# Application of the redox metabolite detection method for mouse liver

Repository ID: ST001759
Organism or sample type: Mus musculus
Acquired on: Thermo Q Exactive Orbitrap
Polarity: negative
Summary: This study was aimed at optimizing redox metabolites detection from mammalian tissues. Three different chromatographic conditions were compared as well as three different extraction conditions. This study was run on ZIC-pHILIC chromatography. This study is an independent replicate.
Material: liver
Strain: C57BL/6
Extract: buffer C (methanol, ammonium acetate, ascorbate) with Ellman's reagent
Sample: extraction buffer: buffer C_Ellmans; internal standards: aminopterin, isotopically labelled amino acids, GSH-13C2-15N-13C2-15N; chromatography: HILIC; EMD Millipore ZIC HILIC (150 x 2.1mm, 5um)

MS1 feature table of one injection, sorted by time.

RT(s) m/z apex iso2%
836 257.982 4.5e5 28
836 364.991 1.5e5 -
836 80.965 1.4e5 -
836 162.961 1.3e5 -
836 152.989 1.2e5 -
836 260.993 8.1e4 -
836 205.160 7.6e4 -
836 416.947 6.6e4 -
836 426.937 5.3e4 -
836 458.903 4.9e4 -
836 297.153 4.5e4 -
836 350.976 4.4e4 -
836 123.902 4.3e4 -
839 115.076 3.4e5 -
839 174.955 4.5e4 -
839 93.019 3.3e4 -
842 199.098 3.1e4 -
843 260.993 1.6e5 -
843 286.060 3.3e4 -
844 259.984 2.3e5 -
844 364.991 1.8e5 -
844 426.937 1.0e5 -
844 503.055 7.1e4 -
844 219.066 3.3e4 -
844 332.063 3.2e4 -
844 357.027 3.1e4 -
845 96.978 7.3e4 -
845 128.997 5.2e4 -
845 120.972 4.0e4 -
845 227.071 3.9e4 -
845 111.045 3.0e4 -
848 185.091 4.9e4 -
848 285.038 3.7e4 -
850 351.058 5.3e4 -
850 570.998 4.8e5 -
850 321.985 4.8e5 -
850 89.024 4.8e5 -
850 124.007 4.4e5 -
850 503.055 4.0e5 -
850 350.976 3.9e5 -
850 426.937 3.5e5 -
850 115.004 3.4e5 -
850 277.996 2.8e5 -
850 138.020 2.7e5 -
850 416.947 2.3e5 -
850 362.994 2.3e5 -
850 171.007 2.1e5 -
850 100.986 2.1e5 -
850 145.014 2.0e5 -
850 275.013 2.0e5 -
850 195.051 2.0e5 -
850 286.060 1.8e5 -
850 346.056 1.5e5 -
850 304.061 1.5e5 -
850 398.957 1.5e5 -
850 128.035 1.4e5 -
850 458.903 1.0e5 -
850 332.062 9.8e4 -
850 295.885 7.4e4 -
850 297.883 7.2e4 -
850 182.010 5.6e4 -
850 130.087 5.1e4 -
850 460.901 5.0e4 -
850 286.920 4.2e4 -
850 239.140 4.1e4 -
850 116.072 3.7e4 -
850 426.023 3.5e4 -
850 410.960 3.5e4 -
850 137.967 3.4e4 -
850 179.056 3.4e4 -
850 142.051 3.2e4 -
850 166.958 3.2e4 -
850 254.982 3.1e4 -
850 291.055 3.1e4 -
850 116.080 3.0e4 -
850 125.097 3.0e4 -
851 351.010 4.6e4 -
853 313.186 7.0e4 -
853 118.952 3.1e4 -
856 351.058 4.0e4 -
856 297.153 3.9e4 -
857 570.998 2.4e5 -
857 503.055 1.5e5 -
857 458.903 4.0e4 -
857 332.063 3.1e4 -
857 364.991 4.4e5 9
857 260.993 4.1e5 -
857 276.987 2.9e5 -
857 229.987 2.8e5 -
857 321.985 2.6e5 -
857 350.976 2.2e5 -
857 426.937 1.6e5 -
857 416.947 1.5e5 -
857 124.007 1.1e5 -
857 275.013 9.9e4 -
857 398.956 7.6e4 -
857 362.994 7.2e4 -
857 346.056 6.1e4 -
857 304.061 5.1e4 -
857 286.920 4.0e4 -
857 127.040 3.0e4 -
859 89.025 4.3e5 -
863 115.076 3.6e5 -
863 80.965 1.3e5 -
863 416.948 7.4e4 -
863 350.976 4.5e4 -
865 503.055 1.4e5 -
865 426.938 1.4e5 -
865 351.058 1.4e5 -
865 260.993 1.3e5 -
865 332.063 8.5e4 -
865 286.060 8.5e4 -
865 460.901 5.0e4 -
865 286.920 3.5e4 -
865 398.957 3.0e4 -
865 570.999 2.4e5 -
865 115.004 2.4e5 -
865 259.985 2.2e5 -
865 364.991 2.2e5 -
865 152.989 1.6e5 -
865 195.051 1.2e5 -
865 458.903 1.1e5 -
865 276.987 9.9e4 -
865 362.994 9.8e4 -
865 275.013 8.3e4 -
865 346.056 7.3e4 -
865 229.987 6.9e4 -
865 133.014 5.9e4 -
865 304.061 5.6e4 -
865 116.072 3.3e4 -
866 222.915 2.2e5 -
868 145.124 3.7e4 -
868 194.906 3.1e4 -
869 93.019 3.4e4 -
871 121.030 2.8e5 -
871 351.058 1.2e5 -
871 458.903 8.4e4 -
871 332.063 7.5e4 -
871 286.061 5.9e4 -
871 304.061 3.8e4 -
871 340.125 3.6e4 -
872 259.985 2.5e5 -
872 364.991 1.8e5 -
872 260.993 1.5e5 -
872 570.998 1.4e5 -
872 321.985 9.9e4 -
872 503.055 9.2e4 -
872 276.987 9.1e4 -
872 426.938 7.3e4 -
872 350.976 7.2e4 -
872 416.948 6.8e4 -
872 362.994 5.3e4 -
872 229.987 5.2e4 -
872 277.995 4.9e4 -
872 275.013 4.7e4 -
872 398.956 3.7e4 -
872 346.056 3.5e4 -
872 138.986 4.9e4 -
872 460.901 4.1e4 -
872 96.985 3.3e4 -
874 162.960 1.0e5 -
877 115.076 3.4e5 -
877 156.943 2.6e5 -
877 76.970 1.8e5 -
878 364.991 4.1e5 7
878 570.998 3.4e5 10
878 426.937 2.6e5 20
878 503.055 2.5e5 -
878 260.993 2.5e5 -
878 276.987 1.7e5 -
878 321.985 1.7e5 -
878 350.976 1.4e5 -
878 362.994 1.2e5 -
878 275.013 1.1e5 -
878 286.060 1.1e5 -
878 346.056 1.0e5 -
878 304.061 8.1e4 -
878 277.996 7.2e4 -
878 527.044 6.7e4 -
878 398.956 6.3e4 -
878 340.125 5.1e4 -
878 261.980 4.2e4 -
878 665.109 4.0e4 -
878 303.975 3.9e4 -
878 275.979 3.6e4 -
878 152.989 3.6e5 -
878 124.007 2.0e5 -
878 100.986 1.9e5 -
878 229.987 1.9e5 -
878 416.947 1.8e5 -
878 332.063 1.0e5 -
878 171.007 9.7e4 -
878 458.903 9.3e4 -
878 106.996 6.5e4 -
878 133.014 5.7e4 -
878 460.901 5.4e4 -
878 116.960 4.7e4 -
878 278.999 4.1e4 -
878 297.883 4.0e4 -
878 221.182 4.0e4 -
878 286.920 4.0e4 -
878 539.025 3.3e4 -
878 296.883 3.1e4 -
878 234.158 3.1e4 -
880 351.058 6.9e4 -
880 195.051 1.1e5 -
885 89.024 4.6e5 -
885 173.104 7.5e4 -
885 96.978 6.9e4 -
885 200.174 4.7e4 -
885 238.889 3.8e4 -
886 93.019 3.6e4 -
888 410.960 4.8e5 8
888 135.971 3.5e5 -
888 213.982 3.0e5 -
888 396.971 3.8e4 -
891 96.977 6.1e4 -
891 183.113 5.8e4 -
891 162.958 4.4e4 -
891 169.124 3.1e4 -
893 306.986 4.7e5 10
893 257.982 1.9e5 -
893 570.998 9.4e4 -
893 364.991 8.3e4 -
893 426.938 6.2e4 -
893 259.985 5.9e4 -
893 260.993 4.9e4 -
893 503.055 4.3e4 -
893 332.063 3.2e4 -
893 275.013 3.1e4 -
895 135.971 3.8e5 -
895 458.903 5.6e4 -
897 100.986 1.9e5 -
897 162.961 1.2e5 -
899 458.903 4.3e4 -
899 351.058 4.2e4 -
900 570.998 9.7e4 -
900 198.990 6.7e4 -
901 259.984 2.5e5 -
901 364.991 1.9e5 8
901 260.993 1.8e5 -
901 276.987 1.0e5 -
901 321.985 9.8e4 -
901 426.938 9.0e4 -
901 350.976 7.1e4 -
901 229.987 6.4e4 -
901 398.955 4.6e4 -
901 277.996 4.1e4 -
901 790.943 3.0e5 -
901 169.992 2.8e5 -
901 152.989 1.6e5 -
901 416.947 1.3e5 -
901 138.986 9.9e4 -
901 110.991 4.6e4 -
901 362.994 3.2e4 -
901 98.743 3.0e4 -
903 396.971 7.3e4 -
903 99.045 3.6e4 -
904 503.055 5.4e4 -
904 96.978 5.9e4 -
904 140.966 4.9e4 -
904 93.019 3.4e4 -
904 275.013 3.1e4 -
906 90.971 2.7e5 -
906 80.965 1.5e5 -
907 257.981 2.8e5 -
907 364.991 1.2e5 -
907 259.985 8.7e4 -
907 260.992 7.9e4 -
907 276.987 4.3e4 -
907 89.024 4.7e5 -
907 460.901 3.6e4 -
907 143.035 3.5e4 -
907 159.066 3.4e4 -
909 121.030 2.9e5 -
909 256.891 4.7e4 -
912 148.962 3.7e4 -
913 334.896 5.1e4 -
913 185.118 3.4e4 -
914 364.991 1.3e5 -
914 426.938 8.8e4 -
914 503.055 6.6e4 -
914 276.987 5.7e4 -
914 362.993 4.2e4 -
914 321.985 3.6e4 -
915 135.971 3.6e5 -
915 257.981 3.5e5 8
915 259.984 1.2e5 -
915 260.993 9.9e4 -
915 198.990 9.8e4 -
915 416.947 6.8e4 -
915 124.008 6.8e4 -
915 458.903 5.8e4 -
915 351.058 5.5e4 -
915 246.930 5.5e4 -
915 332.063 5.0e4 -
915 275.013 4.7e4 -
915 286.920 4.1e4 -
915 286.060 3.8e4 -
915 350.976 3.7e4 -
915 295.885 3.6e4 -
915 229.987 3.2e4 -
915 144.976 3.1e4 -
918 121.030 2.9e5 -
918 162.958 5.2e4 -
919 156.943 2.6e5 -
919 105.936 3.1e4 -
921 115.076 3.2e5 -
922 257.982 3.7e5 -
922 259.985 1.2e5 -
922 364.992 1.2e5 -
922 152.989 1.1e5 -
922 260.993 6.6e4 -
922 426.938 5.1e4 -
922 276.987 5.1e4 -
922 350.976 3.3e4 -
924 90.971 2.6e5 -
927 128.035 1.3e5 -
927 141.002 3.0e4 -
928 364.991 7.4e4 -
928 257.982 2.2e5 -
928 96.977 6.2e4 -
928 259.985 6.0e4 -
928 260.993 5.7e4 -
928 350.976 3.9e4 -
928 276.987 3.4e4 -
928 177.029 3.2e4 -
930 89.024 3.8e5 -
937 89.024 3.7e5 -
939 220.147 4.0e4 -
940 89.024 3.6e5 -
942 262.908 1.3e5 -
943 257.982 1.2e5 -
943 397.964 6.2e4 -
946 115.076 3.3e5 -
946 183.968 3.1e4 -
951 306.985 2.6e5 9
951 364.991 4.8e4 -
952 93.019 3.2e4 -
954 100.986 1.8e5 -
954 74.994 4.2e4 -
957 169.992 2.7e5 -
957 364.991 2.5e5 -
957 259.984 1.8e5 -
957 152.989 1.6e5 -
957 115.004 1.4e5 -
957 260.993 1.3e5 -
957 426.938 1.1e5 -
957 145.014 9.3e4 -
957 332.063 8.8e4 -
957 503.055 8.7e4 -
957 362.993 7.4e4 -
957 195.051 7.3e4 -
957 275.013 7.1e4 -
957 276.987 6.6e4 -
957 350.976 6.4e4 -
957 346.056 5.9e4 -
957 458.903 5.6e4 -
957 229.987 5.1e4 -
957 321.985 4.2e4 -
957 295.885 4.2e4 -
957 460.901 4.0e4 -
957 221.182 3.3e4 -
957 286.060 3.3e4 -
958 286.920 3.1e4 -
958 135.971 3.8e5 -
961 93.019 3.0e4 -
963 121.030 3.0e5 -
963 162.958 4.0e4 -
964 570.998 8.6e4 -
964 307.989 8.0e4 -
964 308.981 6.5e4 -
964 394.992 5.2e4 -
964 503.055 4.1e4 -
964 364.991 1.2e5 -
964 259.985 7.8e4 -
964 286.920 3.7e4 -
964 275.013 3.5e4 -
964 174.955 3.0e4 -
966 135.971 4.4e5 -
966 257.982 3.0e5 -
966 100.986 2.1e5 -
966 115.004 1.2e5 -
966 152.989 7.8e4 -
966 260.993 7.5e4 -
966 426.937 7.0e4 -
966 276.987 4.6e4 -
966 259.977 4.0e4 -
966 155.993 3.9e4 -
967 162.961 1.3e5 -
969 96.977 6.5e4 -
969 116.072 3.0e4 -
972 295.885 3.8e4 -
973 257.982 2.6e5 8
973 364.991 1.3e5 -
973 259.984 1.1e5 -
973 260.993 7.9e4 -
973 426.937 6.2e4 -
973 276.987 4.6e4 -
973 350.976 4.4e4 -
